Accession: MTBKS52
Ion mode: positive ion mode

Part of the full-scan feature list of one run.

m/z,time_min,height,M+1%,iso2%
115.965,6.21,1.5e1,-,-
115.967,6.23,2.1e1,-,-
154.986,6.24,1.8e1,-,-
158.001,6.25,1.9e1,-,-
145.934,6.25,1.4e1,-,-
114.969,6.25,1.3e1,-,-
156.969,6.26,1.4e1,-,-
154.997,6.28,1.4e1,-,-
331.086,6.29,1.2e1,-,-
714.283,6.32,2.5e1,-,-
169.977,6.32,1.8e1,-,-
111.981,6.32,1.8e1,-,-
102.092,6.32,9.1e0,-,-
430.123,6.33,5.6e1,-,-
158.006,6.33,1.3e1,-,-
139.991,6.33,1.3e1,-,-
283.243,6.33,2.0e1,-,-
179.143,6.34,3.5e1,-,-
112.958,6.36,1.9e1,-,-
669.185,6.37,3.1e1,-,-
447.220,6.38,2.9e1,-,-
100.506,6.38,1.4e1,-,-
442.272,6.38,9.1e0,-,-
111.984,6.40,2.4e1,-,-
154.995,6.41,1.6e1,-,-
110.018,6.42,2.1e1,-,-
171.996,6.42,1.4e1,-,-
143.959,6.42,1.0e1,-,-
255.214,6.44,1.9e1,-,-
145.932,6.46,1.3e1,-,-
114.970,6.47,1.2e1,-,-
100.510,6.47,1.0e1,-,-
139.989,6.49,1.8e1,-,-
154.992,6.49,1.3e1,-,-
115.967,6.51,1.6e1,-,-
169.982,6.53,1.7e1,-,-
159.966,6.53,1.2e1,-,-
158.001,6.54,1.3e1,-,-
100.507,6.56,1.8e1,-,-
154.996,6.58,1.5e1,-,-
186.959,6.60,4.2e1,-,-
115.966,6.60,1.5e1,-,-
142.960,6.60,1.0e1,-,-
130.003,6.61,1.0e1,-,-
567.312,6.63,2.0e1,-,-
549.300,6.64,3.2e1,-,-
236.944,6.64,1.1e1,-,-
100.510,6.67,1.6e1,-,-
159.964,6.68,1.2e1,-,-
186.961,6.69,4.0e1,-,-
241.884,6.70,1.3e1,-,-
115.967,6.71,1.9e1,-,-
236.940,6.71,1.0e1,-,-
186.957,6.72,4.4e1,-,-
169.982,6.75,1.9e1,-,-
141.961,6.77,4.9e1,-,-
100.507,6.77,1.4e1,-,-
186.955,6.79,4.2e1,-,-
158.005,6.79,1.6e1,-,-
111.985,6.80,2.9e1,-,-
145.930,6.81,1.9e1,-,-
156.964,6.81,1.2e1,-,-
111.981,6.82,1.8e1,-,-
114.968,6.82,9.1e0,-,-
171.990,6.82,1.3e1,-,-
111.520,6.84,1.1e1,-,-
182.982,6.85,1.9e1,-,-
117.963,6.85,9.2e0,-,-
156.973,6.86,1.8e1,-,-
102.015,6.86,1.2e1,-,-
112.962,6.88,1.0e1,-,-
186.959,6.91,4.8e1,-,-
111.983,6.91,2.3e1,-,-
158.006,6.91,1.6e1,-,-
241.886,6.93,1.3e1,-,-
145.935,6.94,1.4e1,-,-
169.980,6.95,1.5e1,-,-
115.965,6.96,2.1e1,-,-
171.993,6.99,1.6e1,-,-
143.958,6.99,1.0e1,-,-
139.988,6.99,1.3e1,-,-
599.302,7.00,4.2e1,-,-
110.019,7.01,2.2e1,-,-
100.509,7.01,1.5e1,-,-
130.010,7.01,1.1e1,-,-
154.991,7.02,2.1e1,-,-
184.981,7.02,1.4e1,-,-
117.939,7.02,1.0e1,-,-
159.968,7.04,1.7e1,-,-
497.148,7.04,4.3e1,-,-
114.967,7.08,1.2e1,-,-
117.933,7.10,9.1e0,-,-
100.507,7.11,1.7e1,-,-
112.963,7.12,1.3e1,-,-
111.520,7.12,1.1e1,-,-
186.957,7.13,3.8e1,-,-
383.156,7.16,4.9e1,-,-
257.194,7.16,2.3e1,-,-
177.126,7.16,2.2e1,-,-
235.169,7.16,1.6e1,-,-
149.133,7.17,3.1e1,-,-
257.189,7.17,2.4e1,-,-
387.145,7.17,2.1e1,-,-
267.066,7.17,2.0e1,-,-
159.118,7.17,1.7e1,-,-
367.190,7.17,1.3e1,-,-
111.985,7.18,2.6e1,-,-
184.983,7.18,1.7e1,-,-
385.150,7.19,2.9e1,-,-
307.088,7.19,2.3e1,-,-
384.158,7.19,1.6e1,-,-
171.993,7.20,1.8e1,-,-
557.162,7.21,1.5e1,-,-
557.176,7.22,2.1e1,-,-
158.003,7.22,1.6e1,-,-
497.149,7.23,3.9e1,-,-
603.281,7.23,1.3e1,-,-
145.929,7.23,1.1e1,-,-
111.516,7.23,1.0e1,-,-
297.220,7.24,1.5e1,-,-
241.883,7.26,1.5e1,-,-
186.956,7.26,4.1e1,-,-
110.018,7.26,2.3e1,-,-
661.301,7.27,1.2e1,-,-
182.969,7.27,1.2e1,-,-
115.962,7.28,1.5e1,-,-
184.977,7.28,1.4e1,-,-
100.511,7.29,1.3e1,-,-
130.008,7.31,9.2e0,-,-
171.995,7.31,1.2e1,-,-
186.960,7.34,4.8e1,-,-
182.987,7.35,1.4e1,-,-
145.929,7.36,1.4e1,-,-
331.080,7.36,1.0e1,-,-
112.016,7.38,3.7e1,-,-
226.180,7.40,1.4e1,-,-
111.983,7.41,2.6e1,-,-
156.971,7.41,1.6e1,-,-
145.936,7.41,1.4e1,-,-
401.179,7.42,3.2e1,-,-
396.234,7.42,1.3e1,-,-
112.957,7.42,1.2e1,-,-
115.966,7.43,1.9e1,-,-
432.111,7.43,1.0e1,-,-
127.044,7.43,1.0e1,-,-
169.976,7.44,1.5e1,-,-
111.520,7.44,9.1e0,-,-
139.989,7.46,1.7e1,-,-
258.889,7.46,1.2e1,-,-
143.959,7.48,1.4e1,-,-
186.959,7.48,3.9e1,-,-
100.509,7.48,1.5e1,-,-
169.981,7.51,2.0e1,-,-
323.082,7.53,2.2e1,-,-
283.064,7.54,1.3e1,-,-
115.967,7.55,2.6e1,-,-
238.070,7.55,2.3e1,-,-
165.129,7.56,4.1e1,-,-
145.936,7.57,1.4e1,-,-
612.292,7.58,1.9e1,-,-
135.120,7.59,1.3e1,-,-
177.130,7.59,2.9e1,-,-
196.138,7.59,2.2e1,-,-
685.459,7.59,1.2e1,-,-
385.169,7.60,4.7e1,-,-
717.406,7.60,3.9e1,-,-
267.065,7.60,2.3e1,-,-
171.093,7.60,1.1e1,-,-
167.143,7.60,1.1e1,-,-
736.382,7.60,9.7e0,-,-
253.077,7.60,9.1e0,-,-
149.132,7.61,5.0e1,-,-
141.964,7.61,3.8e1,-,-
387.164,7.61,3.2e1,31,-
213.144,7.61,1.3e1,-,-
213.152,7.62,2.3e1,-,-
112.961,7.62,1.3e1,-,-
114.971,7.62,9.6e0,-,-
159.119,7.63,2.4e1,-,-
147.117,7.64,1.2e1,-,-
128.951,7.64,4.9e1,-,-
139.990,7.64,1.4e1,-,-
154.992,7.65,1.9e1,-,-
169.979,7.66,2.0e1,-,-
159.966,7.66,1.6e1,-,-
241.887,7.66,1.2e1,-,-
182.976,7.66,1.2e1,-,-
171.991,7.66,1.0e1,-,-
117.938,7.66,1.0e1,-,-
141.960,7.67,5.2e1,-,-
158.004,7.67,1.5e1,-,-
112.516,7.68,9.1e0,-,-
133.102,7.70,2.5e1,-,-
480.233,7.70,1.0e1,-,-
237.147,7.71,5.3e1,-,-
119.087,7.71,2.8e1,-,-
273.084,7.71,2.6e1,-,-
121.104,7.71,1.8e1,-,-
452.216,7.72,1.7e1,-,-
487.230,7.72,1.2e1,-,-
